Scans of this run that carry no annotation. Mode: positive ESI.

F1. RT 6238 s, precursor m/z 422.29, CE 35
#MZ abundance
154.96 4
161.03 6
163.13 8
191.97 26
194.94 11
223.01 16
225.12 9
245.18 9
260.17 21
265.14 23
270.94 4
274.48 9
309.43 14
335.36 13
337.35 5
355.39 4
357.26 6
358.43 4
373.22 15
377.61 13
391.47 13
404.17 100

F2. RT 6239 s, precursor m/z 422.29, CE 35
#MZ abundance
157.26 9
188.91 9
200.27 8
210.90 9
211.62 10
225.07 9
228.89 13
231.36 27
243.43 24
248.83 8
265.43 59
269.27 27
275.08 9
281.57 13
285.48 11
296.87 8
302.93 12
308.99 11
311.20 11
313.13 8
320.02 9
323.34 12
333.97 9
337.37 49
342.41 21
352.61 9
354.77 9
357.52 45
359.36 14
361.60 22
372.57 31
373.23 34
377.23 11
391.15 100
404.30 62
405.14 49

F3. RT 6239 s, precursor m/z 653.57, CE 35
#MZ abundance
201.09 7
237.44 10
271.37 6
285.39 9
304.37 16
305.35 8
333.42 14
347.30 9
368.25 15
383.39 100
384.40 38
385.52 13
401.30 36
402.33 6
410.16 8
427.24 6
431.23 20
443.52 6
478.42 12
498.87 25
505.17 10
534.12 10
563.41 8
570.65 14
575.85 12
577.36 8
587.36 23
591.52 10
597.16 16
605.30 68
609.56 17
619.56 6
623.23 10
636.73 52
637.38 47
638.22 17

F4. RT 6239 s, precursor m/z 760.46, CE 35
#MZ abundance
224.28 8
265.45 17
271.14 15
281.23 5
309.23 6
341.14 9
353.31 6
369.37 11
389.01 10
433.66 4
454.14 4
461.49 13
516.59 6
523.54 7
595.42 3
611.49 12
637.10 4
639.19 23
645.56 5
655.21 5
673.79 19
706.56 4
713.57 13
714.79 6
722.48 5
743.21 100

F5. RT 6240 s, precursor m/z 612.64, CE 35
#MZ abundance
198.77 9
266.71 23
267.39 3
282.94 6
284.88 7
287.13 55
322.68 11
345.11 7
352.27 7
354.12 8
356.20 6
357.27 8
359.39 6
370.77 9
403.30 11
414.32 10
451.09 20
456.33 5
465.43 8
467.59 8
491.45 8
496.53 5
517.22 14
531.56 7
535.63 4
545.50 28
562.92 23
576.30 33
581.25 25
594.22 20
595.28 100
613.03 7

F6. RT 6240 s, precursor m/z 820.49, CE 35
#MZ abundance
373.50 11
430.25 13
553.64 10
583.31 24
633.47 12
699.41 35
739.86 10
762.67 62
770.24 10
803.35 100

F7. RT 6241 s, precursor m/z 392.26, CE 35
#MZ abundance
132.83 38
144.93 100
149.10 84
163.04 58
171.00 23
191.14 18
193.21 34
215.12 96
216.79 74
217.39 20
222.73 38
237.55 15
239.15 28
243.14 22
251.35 32
280.15 48
288.61 42
289.24 81
306.03 85
308.89 49
311.14 54
316.35 85
318.11 20
334.40 64
342.61 93
345.70 57
347.12 24
361.26 47
374.26 15

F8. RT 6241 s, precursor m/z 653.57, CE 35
#MZ abundance
200.98 11
202.36 15
277.25 24
284.98 22
307.93 13
356.50 36
371.16 8
383.19 32
384.09 8
388.77 30
397.02 47
402.61 22
445.59 15
446.33 28
471.54 5
480.07 13
530.95 7
549.26 18
568.72 11
569.56 49
579.49 6
580.40 30
587.47 33
589.70 7
594.48 41
596.39 33
605.55 100
617.95 11
619.93 5
623.03 10
623.78 18
636.53 18
637.37 73
638.36 14

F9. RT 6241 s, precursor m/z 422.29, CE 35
#MZ abundance
135.23 14
142.93 11
157.10 11
165.23 14
167.10 10
189.20 7
209.05 14
222.92 23
227.18 13
231.05 9
235.76 24
236.72 12
239.05 15
241.12 7
261.06 14
264.93 13
281.11 10
285.15 19
288.70 15
295.23 19
299.13 8
310.25 7
332.89 19
337.33 88
344.84 10
355.60 17
356.86 15
364.57 25
373.06 91
377.41 31
379.53 22
386.91 38
389.50 12
390.95 53
404.17 100
405.22 26

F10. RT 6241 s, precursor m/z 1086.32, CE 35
#MZ abundance
503.00 100
513.83 63
554.50 49
567.19 37
817.61 10
972.37 15
984.47 16
1017.01 15

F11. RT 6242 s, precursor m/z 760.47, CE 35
#MZ abundance
220.84 8
299.34 4
308.83 6
373.10 5
417.16 6
427.40 6
441.43 4
460.93 3
463.28 4
613.71 5
639.35 5
655.21 4
660.51 8
713.27 11
716.32 5
742.23 12
743.31 100

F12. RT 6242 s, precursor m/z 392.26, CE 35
#MZ abundance
119.12 29
120.07 15
124.02 14
144.85 99
150.18 10
151.34 14
154.99 19
167.05 8
170.83 26
178.93 13
191.11 10
197.06 33
215.33 29
216.53 31
219.14 23
228.37 13
237.53 12
249.13 9
255.37 13
260.99 37
269.15 9
280.16 21
288.54 27
289.30 11
291.61 29
311.17 12
329.14 15
333.01 11
334.51 8
341.30 20
342.92 72
355.96 14
357.40 8
361.08 21
374.30 100
375.00 9

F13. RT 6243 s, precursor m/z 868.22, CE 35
#MZ abundance
271.45 14
340.67 23
359.08 28
371.98 75
401.19 16
402.39 22
429.34 11
432.34 12
434.39 21
435.56 37
489.01 23
507.01 100
521.22 24
554.12 67
581.12 21
667.29 35
673.54 30
726.93 38
728.84 41
737.31 22
739.73 28
764.80 79
765.64 39
784.46 54
802.63 20
807.33 13
820.45 53
834.09 36
851.67 30

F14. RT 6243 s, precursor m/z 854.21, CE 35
#MZ abundance
281.15 14
287.32 14
365.50 85
410.31 16
419.72 43
507.40 34
508.60 15
549.09 12
550.64 32
564.58 16
577.94 13
639.98 29
651.89 22
691.30 57
721.44 32
735.27 13
753.44 50
779.38 71
789.67 88
800.58 33
804.46 100
825.87 25

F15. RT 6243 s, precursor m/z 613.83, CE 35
#MZ abundance
198.54 9
215.17 14
257.20 24
259.73 40
356.25 7
391.25 12
404.34 21
479.20 21
480.67 8
495.22 10
511.46 9
529.12 9
553.60 14
554.22 6
564.73 26
567.61 18
576.84 7
581.37 13
582.43 40
585.44 30
595.86 100
596.52 11

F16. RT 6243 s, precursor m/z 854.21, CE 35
#MZ abundance
273.08 16
329.15 79
357.17 20
358.36 15
386.85 16
415.45 12
419.44 18
433.27 35
438.46 21
463.73 54
502.72 15
511.55 21
513.71 34
515.75 15
517.24 33
521.35 50
535.29 32
549.79 30
556.58 22
582.70 35
586.22 22
608.38 58
624.76 30
625.74 15
629.30 16
639.26 64
722.94 42
768.93 49
771.86 38
784.80 48
787.43 49
795.65 100
802.46 21
811.79 79
823.33 89
837.16 15

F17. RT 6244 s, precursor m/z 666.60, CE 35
#MZ abundance
192.12 33
196.51 10
220.08 22
285.18 13
300.88 19
359.31 24
433.03 61
437.16 31
451.74 83
477.39 26
496.79 58
535.58 26
542.95 28
550.33 100
561.23 25
582.46 18
598.16 30
600.67 21
607.24 32
617.75 59
631.17 57
639.25 17

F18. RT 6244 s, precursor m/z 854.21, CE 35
#MZ abundance
295.30 14
308.67 12
419.27 100
421.53 22
431.55 14
435.10 16
455.12 19
471.07 23
479.59 14
490.69 21
507.29 65
525.40 26
533.28 30
547.22 10
578.62 18
599.06 84
603.23 23
609.73 29
619.54 35
620.85 8
676.87 14
682.56 13
706.09 38
717.76 9
720.95 8
731.06 44
735.77 7
737.42 11
753.57 40
784.99 24
785.93 32
786.70 19
790.55 26
795.79 26
801.06 27
809.56 22

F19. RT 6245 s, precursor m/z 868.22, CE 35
#MZ abundance
297.25 25
375.48 27
395.05 40
397.55 18
430.84 41
432.93 79
463.16 58
468.21 56
557.43 100
563.94 24
580.92 49
610.72 11
627.32 27
820.24 60
851.74 24

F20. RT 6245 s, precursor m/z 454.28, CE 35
#MZ abundance
132.97 13
142.71 22
146.98 14
151.26 26
153.11 9
157.22 13
160.18 20
165.06 23
171.09 13
180.96 17
189.01 9
215.25 6
228.05 43
241.17 22
255.35 14
269.39 38
283.10 10
294.40 11
301.16 16
306.40 14
312.90 14
335.57 16
343.15 24
354.40 9
362.14 14
366.45 23
378.10 7
387.24 70
391.24 100
405.13 36
409.28 11
421.21 14
422.28 26
423.57 84
436.36 97
437.41 15

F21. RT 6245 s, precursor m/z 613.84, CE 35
#MZ abundance
269.30 15
270.32 8
286.86 26
300.17 10
349.41 5
357.93 22
374.85 31
383.25 5
409.48 18
451.21 20
472.61 23
492.67 9
539.71 32
551.64 59
555.24 21
564.79 8
569.46 13
577.33 13
595.21 47
596.33 100

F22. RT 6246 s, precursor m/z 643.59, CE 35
#MZ abundance
239.17 15
294.88 25
315.64 35
340.07 14
353.91 51
356.21 16
358.28 30
361.39 13
369.33 50
383.50 20
417.11 36
431.61 8
433.90 14
445.36 8
459.50 34
461.37 22
463.47 30
498.26 16
506.44 19
508.30 22
513.20 32
532.78 16
563.27 16
576.09 40
581.77 38
585.28 9
594.10 39
597.35 16
598.56 19
599.20 9
602.59 61
612.31 20
626.01 100

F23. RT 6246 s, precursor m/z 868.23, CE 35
#MZ abundance
285.15 20
355.93 6
401.88 29
415.22 7
433.01 21
461.43 12
491.22 20
506.01 32
507.05 28
562.91 10
565.29 31
634.44 22
655.32 56
660.65 20
764.21 24
784.79 17
788.44 82
794.07 7
794.93 27
802.66 54
828.33 15
851.54 100

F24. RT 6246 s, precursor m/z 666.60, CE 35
#MZ abundance
212.96 17
238.88 25
521.08 100
526.11 54
549.84 11
569.91 61
580.66 34
604.48 30
618.46 32
666.24 72

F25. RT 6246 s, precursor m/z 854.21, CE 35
#MZ abundance
375.52 26
391.38 25
419.72 50
433.21 34
435.47 40
465.48 34
473.67 48
507.30 100
508.59 90
535.66 34
551.58 50
586.29 32
588.32 29
640.65 24
653.16 30
667.58 26
673.12 27
696.68 29
735.72 57
750.68 34
752.04 31
754.77 35
766.65 44
778.42 33
779.79 36
786.35 35
793.37 65
794.09 31
795.56 34
801.07 31
807.96 33
808.71 45
817.54 29
820.33 78
822.36 36
835.89 42

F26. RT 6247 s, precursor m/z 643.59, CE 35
#MZ abundance
236.22 45
244.77 53
266.93 43
300.16 34
357.18 45
381.39 47
395.16 23
419.28 23
480.96 41
509.47 97
511.47 25
523.28 59
551.44 54
563.41 80
569.18 30
594.85 35
595.58 100
627.48 33

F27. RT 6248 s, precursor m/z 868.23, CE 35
#MZ abundance
281.33 18
296.89 24
325.48 20
326.81 35
341.36 39
355.13 16
371.10 38
401.14 70
415.01 79
428.94 9
431.07 34
444.81 12
489.13 32
503.37 9
505.07 44
517.45 8
555.58 10
563.07 100
575.70 6
578.87 33
581.04 12
625.48 9
652.83 12
662.52 6
721.77 10
772.62 5
784.64 5
800.26 17
800.88 75
818.24 20
831.56 13
835.70 17
837.79 13
849.63 15
852.04 9
867.94 11

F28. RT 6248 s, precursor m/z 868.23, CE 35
#MZ abundance
287.23 31
327.07 49
355.01 33
370.57 16
371.22 41
386.12 25
401.23 56
402.35 20
415.14 35
416.14 32
428.75 11
459.82 15
463.04 30
488.62 54
490.36 78
505.41 100
523.63 10
527.57 12
559.20 22
564.11 54
579.60 83
588.62 11
630.39 41
639.78 14
652.83 13
653.47 15
677.99 12
702.04 20
785.61 13
801.73 83
808.54 33
819.20 15
822.54 45
824.38 45
836.26 16

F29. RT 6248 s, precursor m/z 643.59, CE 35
#MZ abundance
313.22 16
325.08 23
356.17 36
370.59 50
382.51 25
397.52 56
418.15 25
434.06 86
451.16 23
492.60 25
578.89 23
586.49 52
594.36 34
598.37 78
607.01 100
612.66 65
625.61 25
626.31 38

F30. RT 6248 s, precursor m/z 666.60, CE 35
#MZ abundance
239.48 30
283.52 10
288.03 7
324.45 31
361.39 14
431.24 13
437.27 24
461.23 19
479.47 17
578.19 36
604.23 16
614.30 11
649.43 100

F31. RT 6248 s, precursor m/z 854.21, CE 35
#MZ abundance
271.31 33
301.19 17
327.10 39
333.30 21
376.44 30
434.78 38
441.35 21
464.45 30
490.96 21
508.33 17
518.12 20
523.39 100
524.46 19
541.37 18
553.37 75
557.42 17
566.44 42
595.33 57
601.81 66
634.82 47
673.67 59
713.87 24
735.50 84
740.31 18
741.73 18
749.25 20
771.35 22
773.78 37
793.83 44
797.19 19
800.69 16
804.14 31
810.29 19
832.36 21
836.16 24
837.57 51

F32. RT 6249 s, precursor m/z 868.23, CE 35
#MZ abundance
281.40 13
299.38 18
326.07 3
335.33 21
340.98 35
370.59 6
415.12 37
428.93 8
430.89 26
474.74 6
489.07 39
505.05 47
521.55 11
522.80 7
563.03 20
578.89 30
593.18 6
595.46 12
628.99 3
652.68 40
678.56 11
708.59 5
730.96 4
760.51 9
786.33 8
800.60 100
826.40 9
832.37 8
841.29 6
850.40 18

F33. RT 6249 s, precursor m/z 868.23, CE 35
#MZ abundance
267.22 24
355.15 12
371.07 15
371.95 9
373.91 11
384.97 16
401.05 35
415.24 17
442.20 15
444.91 34
445.98 10
462.16 10
475.94 12
489.97 82
505.99 15
553.52 12
563.05 31
563.97 90
579.07 34
580.01 13
583.75 9
613.31 18
635.76 20
638.24 16
653.26 17
654.01 45
675.51 9
704.83 15
727.58 8
753.58 11
769.78 20
785.77 27
801.21 100
802.02 92
811.60 19
851.84 23

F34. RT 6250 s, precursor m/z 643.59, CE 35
#MZ abundance
219.32 68
267.15 13
371.41 27
375.15 34
407.34 21
425.43 19
429.18 14
468.43 33
497.36 13
594.77 40
612.30 28
626.03 100
627.07 12

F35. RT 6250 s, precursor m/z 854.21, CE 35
#MZ abundance
287.35 10
377.54 11
389.14 6
407.39 9
415.58 11
419.35 12
435.27 100
499.11 24
507.31 29
508.56 24
519.33 30
523.04 21
541.75 14
583.37 12
601.53 7
665.18 24
697.24 25
710.26 12
715.93 8
717.36 13
763.29 18
769.61 34
775.52 29
797.46 12
805.13 6
822.49 9
823.81 27
837.17 12

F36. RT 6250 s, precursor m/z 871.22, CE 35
#MZ abundance
248.84 19
322.97 7
327.85 34
339.06 17
411.62 23
417.22 41
430.12 20
446.23 10
448.26 29
489.13 33
631.42 29
682.59 15
689.57 41
787.86 19
803.89 100

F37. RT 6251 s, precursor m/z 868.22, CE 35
#MZ abundance
281.08 52
297.26 48
327.17 51
385.08 38
400.89 59
415.14 45
445.31 11
474.95 45
489.13 100
504.71 41
509.39 32
562.99 71
649.30 41
775.54 33
786.88 56
793.50 9
800.74 60
806.36 11
832.31 30
850.70 58

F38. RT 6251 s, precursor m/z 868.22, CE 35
#MZ abundance
292.89 25
358.67 63
376.13 32
402.29 76
429.14 17
444.81 13
489.00 22
497.15 68
505.09 45
505.75 15
579.21 18
637.20 27
653.99 79
686.26 22
687.82 13
721.03 30
785.33 100
789.48 23
801.78 57
833.05 17
851.65 17

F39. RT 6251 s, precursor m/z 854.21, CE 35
#MZ abundance
332.04 23
359.20 55
508.63 41
537.34 43
562.55 28
599.57 33
693.67 26
724.79 17
726.62 51
735.80 49
759.50 33
802.98 100
819.49 68
838.77 19

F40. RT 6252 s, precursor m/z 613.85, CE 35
#MZ abundance
192.89 18
219.00 17
251.54 16
269.01 15
300.95 17
319.25 23
334.37 16
355.10 31
357.02 23
375.08 22
393.07 16
411.74 15
420.49 53
439.44 21
464.12 45
479.26 54
496.67 24
502.41 19
507.35 21
509.37 26
528.43 22
529.05 16
546.20 45
547.37 15
549.91 20
554.07 42
555.58 45
560.29 20
564.19 38
565.18 35
567.63 58
568.35 48
578.54 64
582.48 20
595.73 100
596.49 56

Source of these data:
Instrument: LTQ-FT (Thermo Fisher Scientific)
Run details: a blank or control run
Data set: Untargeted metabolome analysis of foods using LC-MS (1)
